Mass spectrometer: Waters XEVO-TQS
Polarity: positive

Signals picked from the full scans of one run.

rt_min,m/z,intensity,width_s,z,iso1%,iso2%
5.73,218.217,8.2e6,12,-,-,-
5.73,221.675,7.6e6,8,-,-,-
5.73,83.348,6.8e6,10,-,-,-
5.73,82.964,6.3e6,10,-,-,-
5.73,279.754,5.1e6,84,-,-,-
5.73,82.708,5.1e6,10,-,-,-
5.73,83.284,4.7e6,10,-,-,-
5.73,241.334,4.6e6,14,-,-,-
5.73,148.287,4.2e6,14,-,-,-
5.76,58.883,6.2e7,14,-,-,-
5.76,59.011,6.0e7,14,-,-,-
5.76,59.267,5.2e7,14,-,-,-
5.76,145.469,4.9e7,14,-,-,-
5.76,58.691,4.7e7,14,-,-,-
5.76,58.563,3.5e7,14,-,-,-
5.76,59.395,3.0e7,14,-,-,-
5.76,60.100,2.0e7,16,-,-,-
5.76,60.164,1.9e7,14,-,-,-
5.76,55.809,1.7e7,14,-,-,-
5.76,59.972,1.7e7,16,-,-,-
5.76,55.873,1.7e7,14,-,-,-
5.76,56.193,1.6e7,14,-,-,-
5.76,60.228,1.6e7,14,-,-,-
5.76,56.257,1.6e7,14,-,-,-
5.76,55.681,1.3e7,14,-,-,-
5.76,60.356,1.2e7,14,-,-,-
5.76,279.498,1.1e7,43,-,-,-
5.76,279.434,1.1e7,122,-,-,-
5.76,322.144,8.5e6,8,-,-,-
5.76,58.370,8.2e6,10,-,-,-
5.76,83.156,6.4e6,10,-,-,-
5.76,58.306,6.3e6,10,-,-,-
5.76,142.844,6.2e6,37,-,-,-
5.76,111.143,4.8e6,31,-,-,-
5.76,150.272,4.7e6,29,-,-,-
5.76,143.420,4.4e6,14,-,-,-
5.76,279.946,4.3e6,39,-,-,-
5.76,128.819,3.8e6,49,-,-,-
5.76,148.351,3.8e6,14,-,-,-
5.76,280.075,3.6e6,39,-,-,-
